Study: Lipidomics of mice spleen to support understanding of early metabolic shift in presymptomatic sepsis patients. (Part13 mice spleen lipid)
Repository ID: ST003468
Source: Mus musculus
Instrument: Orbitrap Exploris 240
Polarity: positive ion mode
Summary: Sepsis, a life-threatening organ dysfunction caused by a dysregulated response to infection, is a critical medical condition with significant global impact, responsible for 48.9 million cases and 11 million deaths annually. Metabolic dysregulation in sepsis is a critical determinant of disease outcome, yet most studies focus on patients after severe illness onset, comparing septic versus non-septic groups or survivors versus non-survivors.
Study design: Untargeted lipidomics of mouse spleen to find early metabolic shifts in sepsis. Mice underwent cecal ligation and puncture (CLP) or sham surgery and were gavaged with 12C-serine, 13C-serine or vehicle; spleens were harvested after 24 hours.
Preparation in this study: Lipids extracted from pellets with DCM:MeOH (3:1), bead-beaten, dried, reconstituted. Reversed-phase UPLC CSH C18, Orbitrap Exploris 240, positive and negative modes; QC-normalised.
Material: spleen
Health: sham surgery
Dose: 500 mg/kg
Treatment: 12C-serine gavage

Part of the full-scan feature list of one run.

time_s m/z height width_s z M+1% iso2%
121 248.059 1.5e6 4 - - -
121 503.107 1.2e6 3 - - -
121 570.190 1.0e6 5 - - -
121 227.451 9.3e5 4 - - -
121 581.188 8.4e5 5 - - -
121 268.978 7.3e5 5 - - -
121 429.089 5.2e5 6 - - -
121 224.063 1.6e6 6 - - -
121 285.010 7.5e5 5 - - -
122 203.086 2.1e6 4 - - -
122 518.369 2.1e6 4 1 29 -
122 710.506 8.6e5 3 - - -
123 574.431 1.9e6 4 1 35 -
123 523.324 1.4e6 3 1 26 -
123 496.421 1.1e6 4 1 27 -
123 546.400 1.2e6 3 - - -
123 360.363 3.5e5 51 - - -
123 438.379 2.0e5 8 - - -
124 714.536 9.0e5 3 - - -
124 666.479 4.7e5 4 - - -
124 480.405 2.0e5 5 - - -
125 667.480 5.3e5 5 - - -
125 270.316 3.0e5 4 - - -
125 523.097 3.9e5 4 1 44 -
125 540.123 3.4e5 3 1 36 37
125 282.905 3.1e5 5 - - -
125 597.116 2.0e5 5 - - -
126 422.399 2.3e5 3 - - -
127 452.395 8.8e5 4 1 26 -
127 670.510 8.2e5 4 1 42 13
127 645.466 3.1e5 5 2 78 -
128 714.605 2.1e6 2 1 43 -
128 742.637 1.7e6 3 1 49 -
128 728.624 5.8e5 2 - - -
128 741.640 3.8e5 2 - - -
129 483.226 7.2e5 8 1 27 -
129 651.537 3.1e5 7 - - -
129 623.454 2.5e5 5 2 76 -
129 704.585 6.1e5 6 - - -
129 499.189 4.8e5 7 1 32 -
129 669.548 3.5e5 6 1 47 -
129 678.470 3.3e5 4 1 39 -
129 736.453 2.6e5 6 - - -
129 515.161 2.3e5 7 - - -
129 576.402 2.1e5 4 - - -
129 819.458 1.8e5 7 - - -
129 545.194 1.8e5 7 - - -
129 430.201 1.7e5 6 - - -
130 735.485 1.8e6 4 1 39 38
130 714.473 1.6e6 5 1 48 15
130 685.520 1.5e6 4 1 33 8
130 1037.772 1.2e6 3 1 55 22
130 693.536 1.1e6 7 1 19 -
130 626.484 8.0e5 5 1 39 14
130 729.536 7.4e5 4 1 50 30
130 369.240 6.3e5 3 1 19 84
130 798.426 5.8e5 5 1 46 -
130 399.259 5.6e5 6 1 38 -
130 408.368 3.8e5 5 1 36 -
130 712.590 3.7e5 6 1 38 -
130 432.227 3.4e5 3 - - -
130 706.991 3.3e5 3 - - -
130 391.342 3.3e5 5 - - -
130 709.541 2.9e5 7 - - -
130 350.256 2.7e5 3 - - -
130 891.102 2.3e5 3 2 85 -
130 413.324 2.3e5 3 - - -
130 875.472 2.3e5 5 1 52 -
130 801.433 2.0e5 5 - - -
130 699.507 1.8e5 4 - - -
130 331.284 1.7e6 5 1 20 -
130 683.543 1.7e6 4 1 30 -
130 762.504 1.4e6 3 1 44 11
130 680.535 1.1e6 3 2 69 -
130 797.476 8.8e5 5 1 44 18
130 712.515 7.8e5 4 - - -
130 685.030 6.8e5 3 - - -
130 706.507 6.1e5 7 - - -
130 769.471 5.7e5 5 1 44 14
130 729.486 4.2e5 4 1 44 -
130 813.501 3.9e5 4 1 34 -
130 913.631 3.3e5 3 2 59 -
130 688.523 3.1e5 3 - - -
130 1036.775 2.8e5 3 - - -
130 748.491 2.5e5 3 2 131 -
130 239.237 1.7e5 5 - - -
130 652.542 1.7e5 5 - - -
130 342.337 1.7e5 5 - - -
131 447.099 3.9e5 5 1 44 19
131 425.223 2.6e5 8 - - -
131 815.477 2.3e5 5 - - -
131 424.363 1.8e5 48 - - -
131 703.587 1.8e5 5 - - -
132 401.247 3.3e5 9 - - -
132 601.440 2.8e5 5 2 40 -
132 705.588 2.5e5 6 - - -
132 654.332 1.8e5 6 - - -
133 690.473 2.9e5 6 - - -
133 567.177 2.0e5 9 - - -
133 331.248 2.0e5 8 - - -
133 437.219 1.8e5 9 - - -
133 250.178 1.4e6 5 1 14 -
133 582.458 1.2e6 5 1 30 -
133 221.175 6.8e5 4 - - -
133 362.303 5.0e5 3 1 23 -
133 614.143 3.8e5 5 1 58 53
133 597.116 3.3e5 4 1 56 27
133 236.168 2.3e5 8 - - -
133 375.095 2.2e5 6 - - -
133 473.195 2.0e5 8 - - -
133 791.453 1.9e5 7 1 58 50
133 1360.071 1.7e5 6 - - -
134 714.606 1.7e6 4 1 39 10
134 742.636 1.5e6 4 1 48 15
134 424.282 1.2e6 5 1 30 9
134 211.169 1.0e6 4 1 10 -
134 226.180 9.2e5 4 1 15 -
134 209.154 8.0e5 4 1 15 -
134 266.173 7.3e5 3 - - -
134 227.212 6.5e5 4 - - -
134 244.191 6.0e5 4 1 17 -
134 448.185 5.9e5 4 1 44 21
134 210.185 5.8e5 4 - - -
134 505.086 4.9e5 4 1 45 16
134 728.623 4.6e5 3 1 44 -
134 406.293 4.1e5 3 - - -
134 713.612 3.9e5 3 - - -
134 741.640 3.9e5 3 - - -
134 771.646 3.8e5 3 - - -
134 579.427 3.2e5 5 2 69 -
134 542.122 2.6e5 7 - - -
134 229.180 2.6e5 4 - - -
134 271.227 2.2e5 4 - - -
134 270.243 1.9e5 4 - - -
134 208.170 1.9e5 3 - - -
134 371.306 1.7e5 16 - - -
134 727.600 1.7e5 3 - - -
134 476.216 7.8e5 3 1 33 20
134 347.316 3.4e5 5 - - -
135 557.414 3.7e5 3 2 56 -
135 524.098 3.2e5 5 - - -
135 778.674 2.4e5 3 1 56 -
135 525.095 2.2e5 7 - - -
136 540.124 9.0e5 6 1 38 -
136 690.141 6.3e5 5 1 67 54
136 368.425 1.8e5 48 - - -
136 538.431 1.1e6 5 1 31 -
136 568.155 3.7e5 5 1 60 27
136 718.172 2.9e5 3 - - -
136 719.172 2.2e5 3 1 62 -
136 568.442 1.7e5 4 1 34 -
137 523.097 6.2e5 7 - - -
137 510.392 2.2e5 6 1 39 -
138 535.400 2.1e5 5 2 65 -
138 538.388 3.3e5 6 1 26 -
138 532.355 1.7e5 4 - - -
140 524.415 2.0e5 4 1 32 -
140 494.405 7.8e5 5 1 31 -
140 466.329 4.7e5 5 1 23 -
140 725.278 3.1e5 4 1 59 38
140 513.387 1.8e5 4 2 79 -
141 424.415 1.3e6 5 1 29 6
141 463.131 2.7e5 9 1 46 -
141 874.483 2.6e5 4 1 69 34
141 480.157 2.4e5 5 1 32 25
141 547.083 1.7e5 5 1 44 30
142 519.139 6.0e5 5 1 53 31
142 704.191 2.5e5 5 1 64 53
143 466.426 4.1e5 5 1 30 -
144 597.116 2.0e5 5 1 56 42
144 214.918 2.4e5 40 - - -
145 582.207 6.7e5 5 1 56 35
145 447.099 5.3e5 5 1 34 28
145 450.379 3.9e5 5 1 24 -
145 690.141 3.8e5 5 1 68 50
146 445.400 1.5e6 4 1 29 4
146 429.089 1.2e6 4 1 36 23
146 408.309 5.7e5 4 1 25 -
146 559.131 2.5e5 5 1 46 30
146 299.062 2.3e5 7 - - -
146 575.105 1.8e5 5 - - -
146 244.191 9.5e5 4 1 16 -
146 250.178 7.6e5 4 1 13 -
146 424.282 6.0e5 4 1 25 -
146 226.180 4.6e5 4 1 16 -
146 211.169 4.4e5 4 1 14 -
146 209.154 3.8e5 4 1 11 -
146 245.175 2.7e5 4 1 14 -
146 221.175 2.2e5 4 - - -
148 484.436 6.1e5 5 1 34 -
151 405.245 3.6e5 4 - - -
153 614.143 2.4e5 5 1 63 42
153 597.116 1.8e5 5 1 61 47
156 469.081 6.1e5 4 1 38 24
156 547.402 5.3e5 5 1 37 -
156 447.100 4.7e5 4 1 37 24
156 429.089 3.3e5 5 1 38 23
156 474.313 2.5e5 4 1 32 -
156 464.126 2.3e5 5 1 45 28
156 485.055 2.2e5 4 1 35 28
156 519.371 1.7e5 5 1 35 -
158 340.394 3.8e5 5 1 29 -
159 410.399 1.3e6 5 1 28 4
159 519.139 2.1e5 6 - - -
163 297.279 1.5e6 5 1 19 2
163 379.282 4.7e5 5 1 23 -
163 402.358 3.9e5 4 1 21 -
163 357.300 2.4e5 5 1 24 -
163 265.253 2.3e5 4 1 19 -
163 430.389 1.7e5 5 1 32 -
164 530.376 8.0e5 5 1 33 6
164 457.287 3.8e5 5 1 31 -
164 456.405 2.2e5 6 1 36 -
165 454.425 1.9e5 5 1 26 -
167 431.363 2.9e5 5 1 35 -
167 552.403 2.6e5 6 1 36 -
167 456.360 2.2e5 4 1 33 -
167 284.295 1.7e5 5 1 22 -
168 450.379 2.0e5 5 1 26 -
169 455.334 4.8e5 5 1 29 -
169 415.342 4.2e5 5 1 28 -
172 295.300 5.6e5 3 - - -
174 672.205 1.0e6 6 - - -
175 297.083 1.8e6 6 - - -
175 630.125 1.7e6 6 - - -
175 430.090 1.0e6 5 - - -
176 655.205 1.6e6 6 - - -
176 227.451 1.4e6 5 - - -
176 375.096 1.3e6 6 - - -
176 227.022 9.5e5 3 - - -
176 248.059 9.5e5 5 - - -
176 285.010 9.2e5 5 - - -
176 326.378 8.6e5 6 - - -
177 429.089 2.1e6 3 - - -
177 299.062 1.7e6 6 - - -
177 207.033 1.5e6 6 - - -
177 577.125 7.1e5 5 - - -
180 227.022 1.9e5 3 - - -
181 367.227 1.1e6 3 - - -
181 312.362 1.0e6 5 1 23 -
181 770.668 4.8e5 3 1 39 -
181 681.495 4.4e5 5 2 82 -
181 798.699 3.0e5 3 - - -
181 511.255 2.7e5 5 - - -
181 764.159 2.4e5 3 - - -
181 443.268 1.1e6 5 1 22 -
181 310.310 7.7e5 4 1 27 -
181 742.636 6.2e5 3 - - -
181 579.105 2.1e5 3 - - -
182 588.418 2.1e6 4 1 36 7
182 515.329 1.7e6 4 1 34 6
182 763.566 8.6e5 3 1 42 16
182 746.596 7.5e5 3 - - -
182 236.168 3.0e5 5 - - -
182 210.110 2.5e5 4 - - -
182 537.310 2.4e5 4 - - -
182 532.355 2.0e5 3 - - -
182 242.121 2.0e5 9 - - -
183 614.142 1.4e6 5 1 49 -
183 371.240 4.1e5 5 1 29 -
183 560.386 3.9e5 5 1 46 -
183 214.918 3.7e5 7 - - -
183 574.402 1.9e5 5 - - -
183 411.243 1.9e5 3 - - -
183 350.254 1.8e5 14 - - -
183 659.482 4.1e5 5 2 96 -
183 710.395 1.7e5 15 - - -
184 480.426 1.9e5 4 - - -
185 637.468 4.6e5 4 2 86 -
185 688.161 3.2e5 5 - - -
185 671.135 2.3e5 5 1 66 63
186 689.163 2.3e5 7 1 68 -
187 319.263 3.2e5 3 - - -
187 274.274 1.9e5 10 - - -
187 511.257 8.3e5 7 - - -
187 771.671 6.2e5 3 - - -
187 615.456 5.9e5 3 2 47 -
187 764.159 4.7e5 3 1 70 48
187 527.220 3.6e5 7 1 27 -
187 654.515 2.7e5 4 - - -
187 600.468 1.9e5 29 - - -
188 370.368 4.0e5 4 1 24 -
188 931.534 1.8e5 5 - - -
189 768.578 7.3e5 5 - - -
189 825.535 3.7e5 5 1 46 -
189 761.651 3.1e5 5 - - -
189 765.606 2.8e5 5 - - -
189 512.416 2.6e5 42 - - -
189 517.344 2.4e5 4 - - -
189 876.526 1.9e5 7 - - -
189 741.583 2.0e6 4 1 43 13
189 818.567 1.9e6 3 1 54 10
189 1121.866 1.0e6 3 1 54 -
189 741.092 9.3e5 3 - - -
189 785.599 8.9e5 4 1 69 31
189 853.539 8.6e5 5 1 49 18
189 427.290 6.5e5 5 1 35 -
189 763.053 6.4e5 3 1 58 -
189 762.569 5.6e5 6 - - -
189 549.454 4.7e5 3 - - -
189 376.342 4.3e5 5 - - -
189 869.562 3.8e5 4 1 68 -
189 203.086 3.6e5 10 - - -
189 1149.858 3.2e5 3 1 64 -
189 460.259 3.2e5 3 - - -
189 961.183 3.0e5 3 2 101 -
189 805.056 2.9e5 3 2 91 -
189 923.740 2.5e5 3 2 74 -
189 654.331 2.4e5 6 1 45 -
189 983.709 2.3e5 3 2 178 -
189 849.516 2.2e5 5 1 41 -
189 461.241 2.1e5 4 - - -
189 1127.883 1.9e5 4 - - -
190 503.328 4.4e5 4 - - -
190 768.650 3.3e5 5 - - -
190 453.253 3.1e5 7 1 34 -
190 331.248 2.8e5 7 - - -
190 707.604 2.3e5 5 - - -
190 371.240 6.7e5 7 1 27 -
190 690.140 6.2e5 4 1 66 48
190 760.647 5.6e5 6 - - -
190 854.488 4.4e5 5 1 50 -
190 785.548 3.4e5 5 1 61 -
190 593.442 2.9e5 6 2 91 -
190 725.610 2.3e5 6 - - -
190 848.516 2.1e5 9 - - -
190 792.514 2.1e5 6 - - -
190 310.310 2.1e5 7 - - -
190 875.519 2.0e5 6 - - -
190 847.517 1.7e5 6 - - -
191 610.489 3.1e5 4 1 43 -
191 429.278 3.1e5 7 - - -
191 512.260 2.8e5 4 - - -
191 1006.720 2.1e5 7 - - -
191 373.081 1.7e5 7 - - -
192 336.326 9.1e5 4 1 28 -
192 784.685 6.4e5 3 1 40 -
192 501.227 2.1e5 4 - - -
192 595.208 1.8e5 5 - - -
192 798.699 2.0e6 3 1 51 13
192 770.668 1.5e6 4 1 52 15
192 593.158 6.8e5 6 1 56 -
192 571.429 5.5e5 4 2 65 -
192 797.702 5.0e5 3 - - -
192 772.463 4.2e5 4 1 64 -
192 769.672 4.1e5 3 - - -
192 642.175 3.0e5 3 1 40 -
192 597.116 2.6e5 4 - - -
192 579.105 2.2e5 7 - - -
193 656.226 7.7e5 4 1 51 22
193 468.389 2.5e5 17 - - -
193 716.401 2.5e5 5 1 63 -
194 429.089 1.6e6 4 1 45 23
194 505.178 8.0e5 3 - - -
194 449.115 7.1e5 3 1 30 -
194 549.416 5.7e5 3 2 56 -
194 635.129 5.1e5 3 - - -
194 506.178 4.8e5 3 1 50 -
194 636.131 4.4e5 2 1 54 -
194 660.204 4.1e5 3 - - -
194 564.251 4.1e5 4 - - -
194 379.282 3.7e5 3 - - -
194 596.473 2.6e5 4 1 42 -
194 403.278 2.5e5 5 1 37 -
194 651.103 2.4e5 3 - - -
194 452.395 1.9e5 41 - - -
194 658.203 7.0e5 3 - - -
194 659.204 5.4e5 3 - - -
194 632.170 4.5e5 3 - - -
194 672.219 3.5e5 3 - - -
194 686.236 3.2e5 3 - - -
194 566.462 2.7e5 3 - - -
194 565.253 2.4e5 3 1 54 -
194 687.237 2.4e5 3 1 60 -
194 484.384 2.1e5 31 - - -
194 359.028 2.0e5 5 - - -
194 701.527 1.9e5 11 1 47 -
195 413.266 4.4e5 4 - - -
195 464.374 4.2e5 5 - - -
195 438.379 2.8e5 33 - - -
195 324.363 1.8e5 6 - - -
195 538.149 1.7e5 6 - - -
196 447.099 1.3e6 4 1 35 20
196 575.105 8.6e5 3 1 40 33
196 559.131 8.1e5 3 1 41 27
196 391.284 5.5e5 4 1 25 -
196 415.037 3.8e5 4 1 25 26
196 537.148 3.0e5 5 - - -
196 436.342 2.1e5 5 - - -
196 976.534 2.0e5 3 1 92 -
196 582.207 1.4e6 3 1 46 38
196 503.108 1.2e6 4 1 41 25
196 596.223 5.0e5 5 1 56 33
196 527.403 4.5e5 4 2 71 -
196 440.358 2.0e5 43 - - -
196 552.161 1.9e5 3 - - -
196 536.165 1.8e5 3 - - -
197 524.129 1.3e6 4 1 48 34
197 507.103 9.8e5 4 1 42 28
197 568.192 6.9e5 3 - - -
